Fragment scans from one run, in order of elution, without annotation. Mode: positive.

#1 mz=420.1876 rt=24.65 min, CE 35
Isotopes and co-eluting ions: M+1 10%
ProductMz      Int.
 295.1046       100
 258.8829        66
 223.0188        50
 270.8586        33
 240.8447        24
 402.3775        22
 252.8283        18
 258.1394        10
 402.9825         9
 133.0781         7
 288.1028         6
 205.1776         5
 175.1208         5
 150.0251         5
 239.8368         4
 160.9559         3
 401.7107         3
 145.1341         3
 277.1476         3
 217.0967         3
 235.0981         3

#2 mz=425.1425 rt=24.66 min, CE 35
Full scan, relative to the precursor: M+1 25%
ProductMz      Int.
 293.1260       100
 317.2248        13
 275.1589        12
 406.9469        11
 335.1231         8
 365.1074         8
 379.0775         6
 357.4069         5
 245.0016         4
 263.0341         4
 294.1799         4
 381.0319         3
 333.0778         3
 259.1814         2
 159.0439         2
 415.7779         2
 396.1289         2
 290.0794         2
 389.2786         2
 395.2615         2

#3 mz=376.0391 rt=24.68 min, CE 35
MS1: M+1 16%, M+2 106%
ProductMz      Int.
 307.9613       100

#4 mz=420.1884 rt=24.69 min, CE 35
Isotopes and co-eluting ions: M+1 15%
ProductMz      Int.
 258.9080       100
 295.1279        85
 223.0386        37
 270.7982        34
 240.7932        31
 402.9933        30
 402.1878        21
 374.0834        20
 252.8318        14
 205.0948         9
 376.1647         6
 150.0228         6
 288.1399         5
 265.0710         5
 396.1059         5
 410.9773         5
 145.0774         5
 331.3257         5
 161.0711         4
 276.2248         4
 287.2759         4
 384.6616         4

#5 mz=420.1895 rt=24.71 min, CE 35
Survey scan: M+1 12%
ProductMz      Int.
 258.9547       100
 295.0093        90
 374.1309        32
 270.9442        24
 222.9047        23
 402.8684        22
 402.1524        19
 240.9841        13
 252.9934        12
 410.8002         8
 396.0761         8
 376.1894         7
 205.0948         7
 287.2336         7
 288.2259         6
 331.8381         6
 266.0339         6
 374.9138         5
 352.0641         5
 276.1388         5
 273.1889         5
 275.1860         4

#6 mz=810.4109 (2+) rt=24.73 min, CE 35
ProductMz      Int.
 736.5118       100
 679.9774        52
1164.4834        20
 722.5626        15
 666.0483        15
 787.9172        14
1221.5632         9
1065.4113         9
1165.6382         7
 727.6493         6
 793.5737         5
 994.4905         5
 788.5323         5
 792.8494         4
1222.6270         4
 308.2750         3
1066.5082         3
 801.7444         2
 456.2682         2
 538.2998         2

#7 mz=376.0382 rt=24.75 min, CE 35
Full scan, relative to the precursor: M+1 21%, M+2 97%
ProductMz      Int.
 307.9596       100

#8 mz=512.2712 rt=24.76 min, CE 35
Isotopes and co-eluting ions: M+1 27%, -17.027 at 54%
ProductMz      Int.
 318.1296       100
 317.0975        97
 494.1304        35
 476.1836        24
 347.2852        11
 236.1370        10
 235.1718         8
 468.2471         7
 458.2986         7
 350.2756         7
 430.9492         5
 466.1331         5
 495.1249         4
 448.9965         3
 218.1572         3
 380.1879         3
 502.0864         3
 366.1231         3
 405.9891         3
 485.1851         2
 491.0412         2
 193.9445         2

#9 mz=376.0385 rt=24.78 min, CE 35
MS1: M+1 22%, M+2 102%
ProductMz      Int.
 307.9772       100

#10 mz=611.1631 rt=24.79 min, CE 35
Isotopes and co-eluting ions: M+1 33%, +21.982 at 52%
ProductMz      Int.
 449.2296       100
 398.2473        67
 448.3359        39
 397.2449        31
 578.2001        25
 287.0579        12
 450.2621        11
 399.2837        10
 195.1679        10
 366.2418         9
 437.2013         9
 369.1927         8
 196.1237         6
 236.1544         5
 579.2550         5
 436.1864         4
 368.1943         4
 365.2483         4
 593.3535         4
 237.2199         3
 337.2809         3
 367.1669         3

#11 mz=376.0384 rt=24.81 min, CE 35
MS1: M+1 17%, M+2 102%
ProductMz      Int.
 307.9747       100

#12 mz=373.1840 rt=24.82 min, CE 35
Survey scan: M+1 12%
ProductMz      Int.
 197.1573       100
 211.1814        31
 355.2363        30
 364.1348        11
 239.0161         8
 253.2205         5
 199.0854         4
 329.2234         4
 327.1549         4
 193.0874         4
 283.2105         3
 315.1818         3
 163.1293         3
 337.1949         3
 297.2001         3
 164.9947         3
 269.2275         3
 293.2337         3
 313.1421         3
 185.1477         2
 203.0699         2
 299.2369         2

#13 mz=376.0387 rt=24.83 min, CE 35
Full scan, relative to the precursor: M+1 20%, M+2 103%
ProductMz      Int.
 307.9840       100

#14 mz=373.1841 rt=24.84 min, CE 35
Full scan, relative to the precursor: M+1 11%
ProductMz      Int.
 197.0752       100
 355.1453        37
 211.1897        33
 239.0653        12
 164.9789         8
 297.1833         6
 313.1564         6
 203.1192         6
 327.2090         6
 185.1070         5
 364.0315         5
 337.1194         4
 253.2439         4
 329.2592         4
 193.1341         4
 199.1322         3
 283.1975         3
 293.1525         2
 269.2286         2
 311.2966         2
 163.0878         2
 315.1631         2

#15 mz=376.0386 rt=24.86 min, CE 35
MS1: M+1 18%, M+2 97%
ProductMz      Int.
 307.9720       100

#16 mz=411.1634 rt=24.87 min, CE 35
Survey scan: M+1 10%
ProductMz      Int.
 249.1266       100
 291.1224        11
 393.2561         6
 321.1963         5
 351.2395         3

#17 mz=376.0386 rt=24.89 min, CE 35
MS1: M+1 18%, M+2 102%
ProductMz      Int.
 307.9662       100

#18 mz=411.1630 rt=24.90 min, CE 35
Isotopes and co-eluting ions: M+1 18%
ProductMz      Int.
 249.1479       100
 291.1966        10
 321.1757         6
 393.2610         3
 351.0592         3

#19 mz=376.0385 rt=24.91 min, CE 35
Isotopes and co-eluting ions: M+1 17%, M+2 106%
ProductMz      Int.
 308.0552       100

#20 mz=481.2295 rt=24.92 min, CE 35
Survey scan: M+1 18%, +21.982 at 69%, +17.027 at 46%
ProductMz      Int.
 462.8934       100
 311.0932        14
 445.1593         9
 319.1551         4
 435.1725         3
 439.8243         3
 329.2603         3

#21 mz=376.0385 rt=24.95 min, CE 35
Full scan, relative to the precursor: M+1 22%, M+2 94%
ProductMz      Int.
 307.9686       100

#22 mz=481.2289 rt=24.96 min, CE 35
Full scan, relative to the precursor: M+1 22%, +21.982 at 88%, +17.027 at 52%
ProductMz      Int.
 462.9720       100
 311.0853        13
 462.3347        10
 445.1022         7
 319.2511         6
 437.2438         4
 440.0701         3
 355.1766         3
 383.0383         2

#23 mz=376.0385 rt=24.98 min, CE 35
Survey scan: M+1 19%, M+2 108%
ProductMz      Int.
 307.9780       100

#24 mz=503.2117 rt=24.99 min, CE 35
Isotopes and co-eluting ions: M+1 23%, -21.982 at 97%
ProductMz      Int.
 485.2108       100
 317.1045        26
 351.1972        26
 417.1716        25
 319.2142        22
 369.2281        18
 456.9438        18
 175.1232        14
 337.2403        14
 341.2646        12
 486.2751        10
 371.0919        10
 335.2146         9
 435.1223         8
 411.2422         6
 437.3083         5
 307.1829         4
 352.3017         4
 455.1028         4
 459.1369         4
 466.8658         4
 405.1593         4

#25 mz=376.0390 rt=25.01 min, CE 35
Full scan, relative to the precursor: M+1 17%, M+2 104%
ProductMz      Int.
 307.9791       100

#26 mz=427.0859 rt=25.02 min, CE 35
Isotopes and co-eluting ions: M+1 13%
ProductMz      Int.
 409.3100       100
 367.1519        53
 265.2358        16
 369.2289        11
 247.1627        11
 383.2717         8
 371.1693         5
 418.1024         5
 365.2648         5
 351.2056         4
 408.6698         4
 193.1477         4
 203.0204         4
 353.2939         3
 381.2025         3
 307.0689         3
 343.3035         3
 337.2491         3
 341.0007         3
 397.3155         3
 188.8261         3
 208.9886         2

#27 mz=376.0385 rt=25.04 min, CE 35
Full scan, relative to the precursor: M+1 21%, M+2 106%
ProductMz      Int.
 307.9598       100

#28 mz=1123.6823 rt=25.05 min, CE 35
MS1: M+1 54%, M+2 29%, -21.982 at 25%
ProductMz      Int.
1065.6211       100
1105.6729        25
 994.5942         8
1037.6450         4
1095.6565         4
1066.7146         3
 863.5103         2

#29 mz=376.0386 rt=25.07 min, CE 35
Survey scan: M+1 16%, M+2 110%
ProductMz      Int.
 307.9868       100

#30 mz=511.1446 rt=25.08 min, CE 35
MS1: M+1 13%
ProductMz      Int.
 317.0958       100

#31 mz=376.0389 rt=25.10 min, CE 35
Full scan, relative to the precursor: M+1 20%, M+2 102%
ProductMz      Int.
 307.9794       100

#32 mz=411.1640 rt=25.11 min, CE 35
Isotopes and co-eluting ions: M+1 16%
ProductMz      Int.
 249.1158       100
 291.2207        14
 330.1569         8
 351.1864         6
 185.1069         4
 321.2922         4
 393.2658         4

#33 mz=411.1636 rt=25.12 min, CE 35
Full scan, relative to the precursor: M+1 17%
ProductMz      Int.
 249.1333       100
 291.2535        16
 330.1559        16
 351.2653         8
 321.2164         6
 185.1438         4
 393.1616         2

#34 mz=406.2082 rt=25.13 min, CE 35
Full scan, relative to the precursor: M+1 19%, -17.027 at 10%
ProductMz      Int.
 227.1605       100
 388.7455        16
 209.2168         5
 191.1729         4

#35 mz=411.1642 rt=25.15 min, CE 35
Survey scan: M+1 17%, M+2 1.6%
ProductMz      Int.
 249.1593       100
 291.1812        13
 330.1093         8
 351.1674         7
 321.1445         4
 185.1348         3

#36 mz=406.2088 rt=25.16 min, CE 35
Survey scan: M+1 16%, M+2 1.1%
ProductMz      Int.
 227.1044       100
 388.8797        13
 209.1100         5
 191.1238         4
 388.2743         4

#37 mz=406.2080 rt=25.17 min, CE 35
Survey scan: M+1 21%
ProductMz      Int.
 227.1013       100
 209.1355         6
 191.1887         3

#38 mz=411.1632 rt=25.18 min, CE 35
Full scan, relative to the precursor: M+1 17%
ProductMz      Int.
 249.1281       100
 330.2281        16
 291.1881        11
 185.1666         5
 351.2906         5
 393.3078         3
 321.1655         3

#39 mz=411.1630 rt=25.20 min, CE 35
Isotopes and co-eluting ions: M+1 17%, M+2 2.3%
ProductMz      Int.
 249.1996       100
 291.1519        13
 330.2430         9
 351.2220         8
 321.1749         6
 185.1496         3
 345.1856         3

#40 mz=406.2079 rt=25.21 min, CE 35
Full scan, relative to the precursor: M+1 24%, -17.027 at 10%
ProductMz      Int.
 227.0819       100
 388.6778        16
 209.1340         5
 191.1809         4

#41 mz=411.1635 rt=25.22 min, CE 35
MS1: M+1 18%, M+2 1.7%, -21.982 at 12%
ProductMz      Int.
 249.1626       100
 291.2652        13
 351.1419         7
 330.2453         5
 321.2282         4
 185.1549         3

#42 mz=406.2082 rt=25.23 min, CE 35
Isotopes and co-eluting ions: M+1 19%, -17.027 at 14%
ProductMz      Int.
 227.0736       100
 388.6834        19
 209.1430         5
 191.1800         3

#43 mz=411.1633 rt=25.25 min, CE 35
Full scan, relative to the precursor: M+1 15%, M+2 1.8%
ProductMz      Int.
 249.1613       100
 291.1458        13
 351.2139         6
 330.0881         5
 321.2518         4
 185.0941         3
 393.1264         3

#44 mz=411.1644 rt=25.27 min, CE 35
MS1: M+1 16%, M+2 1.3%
ProductMz      Int.
 249.2228       100
 291.0902        10
 321.2072         6
 351.2296         6
 185.0538         4
 393.1632         3
 250.1930         3

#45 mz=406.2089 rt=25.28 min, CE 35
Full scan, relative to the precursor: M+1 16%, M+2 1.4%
ProductMz      Int.
 227.1509       100
 191.1684         5
 209.1873         5

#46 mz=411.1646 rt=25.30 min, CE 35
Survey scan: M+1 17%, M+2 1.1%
ProductMz      Int.
 249.1936       100
 291.1850        15
 321.1556         7
 351.1409         7
 185.1094         4
 393.2887         3

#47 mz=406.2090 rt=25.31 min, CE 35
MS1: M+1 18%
ProductMz      Int.
 227.1214       100
 388.1786        12
 388.8221        11
 209.2110         6
 191.2133         3

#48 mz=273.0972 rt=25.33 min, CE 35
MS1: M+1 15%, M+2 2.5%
ProductMz      Int.
 254.9654       100
 237.0518        62
 171.0020        60
 227.0752        49
 153.0271        45
 211.0688        12
 209.0550        12
 199.0938         8
 219.0423         8
 189.0466         8
 193.1290         7
 159.1299         6
 143.0651         6
  85.0513         5
 103.1117         3
 181.1573         3
 213.0621         3
 197.1362         3
 229.0734         2
 195.0875         2

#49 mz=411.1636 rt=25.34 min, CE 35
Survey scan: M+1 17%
ProductMz      Int.
 249.1668       100
 291.1788        14
 321.2458         6
 351.1755         5
 185.0121         4
 367.2945         4
 393.2221         4
 203.1537         3
 365.1081         3
 349.1031         2

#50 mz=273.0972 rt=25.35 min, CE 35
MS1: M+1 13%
ProductMz      Int.
 254.9742       100
 237.0421        63
 171.0667        59
 227.0853        49
 153.0112        49
 211.1322        12
 209.1526        12
 193.0940         9
 199.0100         9
 219.1026         8
 189.1013         8
 159.0962         7
 143.0550         6
  85.1099         6
 197.0178         3
 213.0281         3
 181.1337         2

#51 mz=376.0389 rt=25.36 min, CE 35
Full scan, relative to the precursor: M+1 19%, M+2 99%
ProductMz      Int.
 308.0135       100

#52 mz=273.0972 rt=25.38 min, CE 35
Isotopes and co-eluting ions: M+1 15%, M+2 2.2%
ProductMz      Int.
 254.9824       100
 237.0392        64
 170.9981        64
 227.0623        48
 153.0088        45
 211.0684        14
 209.0493        12
 219.0877         8
 199.0201         8
 193.1359         8
 159.1309         7
 143.1442         7
 189.0603         7
 197.1362         3
 213.0983         3
 103.1239         2
 181.1166         2
 195.1011         2

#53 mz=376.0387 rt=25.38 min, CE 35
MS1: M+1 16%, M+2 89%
ProductMz      Int.
 307.9783       100

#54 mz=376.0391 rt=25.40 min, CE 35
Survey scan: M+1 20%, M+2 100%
ProductMz      Int.
 307.9314       100

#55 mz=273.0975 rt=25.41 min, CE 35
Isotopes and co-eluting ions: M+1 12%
ProductMz      Int.
 254.9915       100
 237.1452        59
 171.0870        58
 227.0780        46
 153.1082        44
 211.1500        13
 209.0751        12
 189.1364         8
 219.0915         8
 193.1388         8
 199.0878         7
 159.0620         7
  85.1178         5
 143.0940         5
 213.1081         3
 197.0831         3
 195.1351         2
 229.1048         2

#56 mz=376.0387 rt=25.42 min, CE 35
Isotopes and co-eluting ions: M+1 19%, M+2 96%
ProductMz      Int.
 307.9793       100

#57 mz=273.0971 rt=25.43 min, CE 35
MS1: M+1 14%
ProductMz      Int.
 254.9924       100
 237.0377        64
 171.0503        57
 227.1122        48
 153.0403        45
 211.1377        13
 209.0859        11
 219.0905         9
 193.1490         8
 189.0776         8
 159.0630         7
 199.0101         7
 143.0453         6
  85.0612         4
 213.0647         4
 181.1079         3
 197.1004         3
 229.1494         2

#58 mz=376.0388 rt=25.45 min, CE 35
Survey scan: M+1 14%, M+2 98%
ProductMz      Int.
 307.9670       100

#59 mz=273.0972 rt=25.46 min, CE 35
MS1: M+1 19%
ProductMz      Int.
 255.0036       100
 237.0369        63
 170.9858        62
 227.1506        46
 153.0878        45
 211.1010        13
 209.1035        10
 193.1948        10
 219.1371         9
 189.1062         9
 199.0415         8
 143.0567         6
 159.0486         5
 213.0430         4
 197.1237         3
 195.0383         2
 229.0523         2
 181.1239         2

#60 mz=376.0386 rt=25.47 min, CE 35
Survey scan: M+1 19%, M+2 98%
ProductMz      Int.
 307.9533       100

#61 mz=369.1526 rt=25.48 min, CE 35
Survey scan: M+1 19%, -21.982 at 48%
ProductMz      Int.
 309.2633       100
 360.1488        40
 351.2248        26
 279.1866        15
 299.1564        11
 207.0742         9
 257.1931         7
 243.1929         4
 185.1783         4
 325.1546         3
 189.1473         3
 283.1544         3
 284.2466         2
 311.2716         2

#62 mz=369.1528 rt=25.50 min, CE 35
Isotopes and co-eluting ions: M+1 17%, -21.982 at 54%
ProductMz      Int.
 309.2062       100
 360.1626        29
 351.0887        21
 207.1854        15
 279.0411        14
 299.1039         6
 243.0593         4
 339.2707         2
 185.0193         2

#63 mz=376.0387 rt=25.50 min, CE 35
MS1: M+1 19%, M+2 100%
ProductMz      Int.
 307.9766       100

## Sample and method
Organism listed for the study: Eucalyptus camaldulensis
MS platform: LTQ-FT (Thermo Fisher Scientific)
Sample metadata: isolate: KDRI2022_SE32_EC0001; tissue: leaf; organism: Eucalyptus camaldulensis
Data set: Eucalyptus camaldulensis leaf metabolite analysis
Accession: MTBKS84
